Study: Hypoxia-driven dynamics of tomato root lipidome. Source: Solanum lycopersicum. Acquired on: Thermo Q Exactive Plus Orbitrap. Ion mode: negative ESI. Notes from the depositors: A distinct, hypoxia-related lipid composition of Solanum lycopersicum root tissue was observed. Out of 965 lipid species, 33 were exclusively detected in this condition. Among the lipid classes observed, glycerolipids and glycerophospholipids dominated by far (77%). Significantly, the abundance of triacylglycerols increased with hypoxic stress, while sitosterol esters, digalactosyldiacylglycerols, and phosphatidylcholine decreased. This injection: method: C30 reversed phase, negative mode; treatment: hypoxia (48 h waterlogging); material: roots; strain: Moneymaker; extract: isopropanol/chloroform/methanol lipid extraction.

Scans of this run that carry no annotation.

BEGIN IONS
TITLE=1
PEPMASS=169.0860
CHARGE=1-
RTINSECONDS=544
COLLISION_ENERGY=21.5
66.0228 64
71.0486 114
118.8401 59
125.0958 999
137.1152 79
169.0860 348
END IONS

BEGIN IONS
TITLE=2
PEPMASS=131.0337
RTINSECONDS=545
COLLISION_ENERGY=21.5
85.0642 121
87.0436 370
98.9371 85
99.9244 681
113.9248 999
131.0339 187
END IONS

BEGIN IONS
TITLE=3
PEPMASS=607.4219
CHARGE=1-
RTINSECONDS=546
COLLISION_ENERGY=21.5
56.0298 167
56.1457 160
70.7916 999
89.7395 169
104.2664 178
104.6473 156
128.7437 167
199.9975 179
END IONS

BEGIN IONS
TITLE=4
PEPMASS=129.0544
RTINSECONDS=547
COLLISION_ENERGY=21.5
70.9028 588
85.0280 999
94.9322 548
99.9243 923
END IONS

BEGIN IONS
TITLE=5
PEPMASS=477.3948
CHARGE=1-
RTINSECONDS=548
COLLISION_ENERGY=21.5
53.0427 17
53.0448 53
101.9201 17
106.0332 22
433.4060 40
477.3948 999
END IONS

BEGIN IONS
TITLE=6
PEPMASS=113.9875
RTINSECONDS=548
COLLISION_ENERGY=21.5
68.9942 999
69.9976 715
97.9298 161
113.9878 164
END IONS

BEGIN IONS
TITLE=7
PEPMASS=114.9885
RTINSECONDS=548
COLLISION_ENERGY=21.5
68.9942 260
97.9299 128
99.9243 999
END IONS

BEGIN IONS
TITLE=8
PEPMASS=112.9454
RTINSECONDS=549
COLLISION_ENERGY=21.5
68.9942 999
END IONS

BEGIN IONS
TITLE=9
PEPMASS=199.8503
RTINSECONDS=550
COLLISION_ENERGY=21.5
99.9244 79
101.0549 31
199.8503 999
END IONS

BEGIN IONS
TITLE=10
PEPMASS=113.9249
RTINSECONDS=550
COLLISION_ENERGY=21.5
68.9942 662
69.9976 556
71.0474 89
97.9299 93
113.9249 999
END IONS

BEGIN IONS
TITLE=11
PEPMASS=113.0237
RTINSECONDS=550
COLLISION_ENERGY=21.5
68.9942 999
END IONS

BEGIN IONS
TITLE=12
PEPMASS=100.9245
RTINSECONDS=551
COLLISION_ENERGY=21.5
86.8723 14
100.9245 999
END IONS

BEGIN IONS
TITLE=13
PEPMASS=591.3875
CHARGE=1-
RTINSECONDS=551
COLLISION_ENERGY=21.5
68.9942 98
112.9842 999
END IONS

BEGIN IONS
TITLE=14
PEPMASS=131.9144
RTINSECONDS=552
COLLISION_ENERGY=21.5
99.9244 150
100.9323 77
115.9193 999
END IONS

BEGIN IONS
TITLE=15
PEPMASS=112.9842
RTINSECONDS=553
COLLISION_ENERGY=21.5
68.9942 999
112.9842 104
END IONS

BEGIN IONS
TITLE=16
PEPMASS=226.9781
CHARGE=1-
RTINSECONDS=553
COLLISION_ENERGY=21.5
68.9942 79
70.8548 71
112.9842 999
END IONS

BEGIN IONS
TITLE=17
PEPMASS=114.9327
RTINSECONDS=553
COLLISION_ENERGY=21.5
68.9943 246
97.9298 110
99.9243 695
114.9327 999
END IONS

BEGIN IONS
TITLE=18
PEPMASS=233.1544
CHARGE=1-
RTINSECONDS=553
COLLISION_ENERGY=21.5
70.0386 69
70.0429 66
73.0389 13
137.1755 14
188.9420 23
233.1544 999
END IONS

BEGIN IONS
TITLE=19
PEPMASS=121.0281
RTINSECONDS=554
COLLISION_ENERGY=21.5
61.0144 26
61.8899 25
63.0554 27
70.0294 133
70.0338 200
121.0281 999
END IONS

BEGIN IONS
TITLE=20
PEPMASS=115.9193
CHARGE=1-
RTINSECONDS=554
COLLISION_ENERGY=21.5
99.9243 103
115.9193 999
END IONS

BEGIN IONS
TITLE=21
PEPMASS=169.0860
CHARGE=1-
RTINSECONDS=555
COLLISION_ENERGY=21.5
87.9543 75
124.0007 69
125.0959 999
169.0863 378
END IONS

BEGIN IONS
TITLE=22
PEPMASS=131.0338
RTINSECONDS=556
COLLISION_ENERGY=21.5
85.0645 114
87.0437 199
99.9242 491
113.9247 999
END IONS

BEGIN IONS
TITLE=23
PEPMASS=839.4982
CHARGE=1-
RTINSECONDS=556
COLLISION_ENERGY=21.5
60.9034 27
108.0247 30
194.8737 29
229.0756 26
779.5114 48
839.4984 999
END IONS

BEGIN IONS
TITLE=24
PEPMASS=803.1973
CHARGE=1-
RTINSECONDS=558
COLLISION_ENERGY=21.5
91.0206 251
120.8345 52
165.0398 999
223.0276 610
239.0596 738
440.1601 62
487.8089 67
544.6314 65
672.0355 60
750.0607 57
END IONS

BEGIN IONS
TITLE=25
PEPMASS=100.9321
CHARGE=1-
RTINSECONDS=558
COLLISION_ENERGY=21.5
99.9243 407
100.9025 9
100.9245 517
100.9321 999
101.0233 11
END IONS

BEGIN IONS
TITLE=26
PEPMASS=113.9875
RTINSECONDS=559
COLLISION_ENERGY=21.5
68.9942 999
69.9976 942
97.9297 106
113.9875 173
END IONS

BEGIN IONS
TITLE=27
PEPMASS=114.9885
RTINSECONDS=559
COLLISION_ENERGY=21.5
68.9942 606
71.0487 57
82.9645 49
97.9298 113
99.9243 999
114.9887 89
END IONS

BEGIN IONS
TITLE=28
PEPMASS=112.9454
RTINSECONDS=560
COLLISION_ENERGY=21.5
68.9942 999
END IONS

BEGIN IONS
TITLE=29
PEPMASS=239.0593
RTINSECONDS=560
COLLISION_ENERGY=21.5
72.9750 73
166.1733 91
195.1382 388
207.8363 86
223.0279 999
239.0631 99
END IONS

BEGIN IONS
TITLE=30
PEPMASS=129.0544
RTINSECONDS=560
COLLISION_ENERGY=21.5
66.1696 328
70.7889 275
71.1581 961
71.1623 999
85.0284 505
107.3620 305
END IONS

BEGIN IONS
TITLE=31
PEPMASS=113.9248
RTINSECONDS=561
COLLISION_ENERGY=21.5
68.9942 999
69.9976 858
97.9298 82
113.9248 644
END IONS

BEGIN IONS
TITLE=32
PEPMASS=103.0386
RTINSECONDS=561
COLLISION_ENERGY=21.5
57.0331 999
59.0487 178
62.0821 163
100.9249 361
103.0390 275
END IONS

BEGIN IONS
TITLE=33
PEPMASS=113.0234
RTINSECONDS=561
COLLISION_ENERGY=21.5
68.9942 999
END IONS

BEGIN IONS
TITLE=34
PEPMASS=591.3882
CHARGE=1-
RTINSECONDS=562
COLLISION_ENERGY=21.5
68.9942 95
112.9841 999
END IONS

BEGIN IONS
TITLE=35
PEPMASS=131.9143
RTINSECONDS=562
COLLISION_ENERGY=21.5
99.9243 164
100.9323 86
115.9194 999
END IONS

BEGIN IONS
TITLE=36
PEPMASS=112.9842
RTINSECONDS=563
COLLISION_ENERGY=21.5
68.9942 999
112.9842 109
END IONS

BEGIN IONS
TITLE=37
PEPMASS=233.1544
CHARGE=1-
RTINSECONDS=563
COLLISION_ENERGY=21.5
62.9954 13
149.9159 15
167.0259 16
188.9420 17
197.7636 14
233.1543 999
END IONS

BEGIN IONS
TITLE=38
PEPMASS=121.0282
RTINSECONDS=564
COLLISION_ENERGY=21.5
63.0452 40
78.9823 42
94.0281 50
104.0576 41
106.8539 45
121.0281 999
END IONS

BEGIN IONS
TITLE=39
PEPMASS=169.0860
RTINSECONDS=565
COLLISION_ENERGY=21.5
73.0242 71
83.0483 82
104.9553 85
125.0959 999
125.1041 127
169.0860 402
END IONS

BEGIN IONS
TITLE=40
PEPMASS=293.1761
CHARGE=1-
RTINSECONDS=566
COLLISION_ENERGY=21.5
74.9900 129
112.9845 163
209.2507 136
220.1470 161
221.1538 715
236.1047 999
293.1774 911
END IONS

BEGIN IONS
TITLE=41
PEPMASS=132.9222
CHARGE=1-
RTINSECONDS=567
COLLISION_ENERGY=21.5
100.9322 63
115.9193 999
116.9196 40
132.9222 198
END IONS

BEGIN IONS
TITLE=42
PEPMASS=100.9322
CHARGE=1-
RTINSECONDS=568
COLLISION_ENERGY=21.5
69.0382 14
100.9321 999
END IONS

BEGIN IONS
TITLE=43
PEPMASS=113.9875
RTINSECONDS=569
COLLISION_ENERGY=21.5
68.9942 999
69.9976 881
97.9300 52
113.9875 207
END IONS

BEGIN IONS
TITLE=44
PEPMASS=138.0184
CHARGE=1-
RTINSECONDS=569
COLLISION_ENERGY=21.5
58.7592 64
70.3602 411
70.3643 111
91.0813 66
108.0205 122
138.0186 999
END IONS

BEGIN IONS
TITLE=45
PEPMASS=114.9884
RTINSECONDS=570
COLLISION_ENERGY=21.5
59.8917 65
68.9942 591
97.9300 118
99.9243 999
114.9885 67
END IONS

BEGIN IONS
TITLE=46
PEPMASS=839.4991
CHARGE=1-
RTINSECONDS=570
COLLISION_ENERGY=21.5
61.9868 16
71.1595 52
71.1637 41
84.4493 17
93.2744 31
93.2807 53
109.7488 17
121.7799 17
170.3118 19
839.4988 999
END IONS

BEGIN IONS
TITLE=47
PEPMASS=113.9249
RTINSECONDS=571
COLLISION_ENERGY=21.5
68.9942 999
69.9976 898
97.9300 93
113.9249 678
END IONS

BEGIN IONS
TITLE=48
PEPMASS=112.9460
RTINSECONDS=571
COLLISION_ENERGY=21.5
68.9942 999
END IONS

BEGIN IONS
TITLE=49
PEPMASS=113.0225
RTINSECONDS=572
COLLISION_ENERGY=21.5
68.9942 999
END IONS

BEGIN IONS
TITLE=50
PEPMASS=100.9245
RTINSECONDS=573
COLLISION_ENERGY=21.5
89.0759 29
100.9245 999
END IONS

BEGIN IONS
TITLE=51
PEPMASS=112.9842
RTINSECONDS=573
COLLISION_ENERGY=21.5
68.9942 999
112.9842 93
END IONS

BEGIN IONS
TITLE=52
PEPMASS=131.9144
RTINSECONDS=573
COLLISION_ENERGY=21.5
71.1608 79
99.9243 157
115.9194 999
END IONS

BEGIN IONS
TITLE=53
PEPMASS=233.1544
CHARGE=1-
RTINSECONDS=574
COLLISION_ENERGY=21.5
66.0910 14
126.8690 16
188.9417 17
233.1543 999
END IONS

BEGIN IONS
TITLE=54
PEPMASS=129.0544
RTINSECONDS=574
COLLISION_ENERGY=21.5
57.1571 247
70.5843 999
70.5887 627
70.8572 246
85.0282 342
97.2658 216
107.2765 241
120.7283 247
129.0540 528
END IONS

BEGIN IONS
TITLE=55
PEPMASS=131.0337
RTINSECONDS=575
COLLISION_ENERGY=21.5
85.0642 150
87.0435 359
98.9376 164
99.9243 865
113.9248 999
131.0341 347
END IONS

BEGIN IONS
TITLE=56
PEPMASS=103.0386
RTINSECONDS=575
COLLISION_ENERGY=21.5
57.0331 999
67.9826 153
100.9244 428
103.0385 348
END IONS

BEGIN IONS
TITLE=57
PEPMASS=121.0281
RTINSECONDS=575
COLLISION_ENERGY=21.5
52.0751 39
57.0589 41
70.0295 147
70.0338 261
121.0281 999
END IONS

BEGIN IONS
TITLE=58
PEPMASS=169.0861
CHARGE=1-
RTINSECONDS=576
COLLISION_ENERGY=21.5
71.0488 124
85.8631 76
125.0957 999
133.8595 82
169.0860 317
END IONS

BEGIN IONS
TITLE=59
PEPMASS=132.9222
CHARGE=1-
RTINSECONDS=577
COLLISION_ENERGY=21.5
100.9321 46
115.9193 999
132.9222 196
END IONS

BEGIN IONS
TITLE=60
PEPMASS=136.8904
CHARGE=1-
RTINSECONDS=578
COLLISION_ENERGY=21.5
93.0329 87
136.8905 999
END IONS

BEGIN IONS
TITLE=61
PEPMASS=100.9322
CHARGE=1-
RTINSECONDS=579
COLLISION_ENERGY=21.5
84.1044 8
100.9321 999
END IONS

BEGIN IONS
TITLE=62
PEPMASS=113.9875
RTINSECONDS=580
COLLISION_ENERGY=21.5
68.9942 999
69.9976 974
97.9297 127
113.9874 242
END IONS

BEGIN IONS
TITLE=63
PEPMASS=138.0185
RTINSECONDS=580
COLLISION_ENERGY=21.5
60.9592 66
108.0202 109
138.0184 999
END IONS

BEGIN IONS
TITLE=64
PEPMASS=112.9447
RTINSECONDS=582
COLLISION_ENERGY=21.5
68.9942 999
END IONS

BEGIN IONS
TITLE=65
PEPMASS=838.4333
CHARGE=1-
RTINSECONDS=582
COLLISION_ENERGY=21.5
150.8493 41
329.6995 35
369.6743 37
422.9157 36
468.1597 46
618.7965 42
684.5127 45
820.4175 186
838.4337 999
END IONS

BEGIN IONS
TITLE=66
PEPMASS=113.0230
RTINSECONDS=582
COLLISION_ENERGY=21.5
68.9942 999
END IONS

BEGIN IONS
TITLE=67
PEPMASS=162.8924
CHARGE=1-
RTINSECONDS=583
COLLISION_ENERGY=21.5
92.0370 26
101.9229 33
101.9289 31
104.1369 39
118.9230 49
118.9918 74
119.0493 32
140.9914 28
162.8925 999
END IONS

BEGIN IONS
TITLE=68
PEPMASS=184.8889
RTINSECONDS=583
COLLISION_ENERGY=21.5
139.8771 65
140.8985 875
141.0909 264
156.8938 999
184.8886 305
END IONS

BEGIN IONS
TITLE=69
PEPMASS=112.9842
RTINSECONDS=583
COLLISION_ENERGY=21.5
68.9942 999
112.9842 101
END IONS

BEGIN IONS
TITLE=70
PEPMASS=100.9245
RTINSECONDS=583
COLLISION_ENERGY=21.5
84.9309 15
100.9245 999
END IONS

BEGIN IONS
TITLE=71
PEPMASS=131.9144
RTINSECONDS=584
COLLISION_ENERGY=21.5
70.0400 149
99.9242 145
100.9323 60
115.9193 999
END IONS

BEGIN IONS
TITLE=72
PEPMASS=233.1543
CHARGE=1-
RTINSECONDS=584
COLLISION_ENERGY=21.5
83.0486 24
104.0316 11
104.0397 15
233.1543 999
END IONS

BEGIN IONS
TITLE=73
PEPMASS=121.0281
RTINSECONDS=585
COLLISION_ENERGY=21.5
51.5531 31
56.1448 30
61.2254 26
71.1599 131
71.1634 53
71.4800 31
121.0282 999
END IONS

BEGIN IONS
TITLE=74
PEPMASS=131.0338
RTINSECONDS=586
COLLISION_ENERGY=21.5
69.9762 243
69.9803 999
85.0647 141
87.0437 375
99.9242 615
113.9249 836
128.8379 110
131.0337 247
END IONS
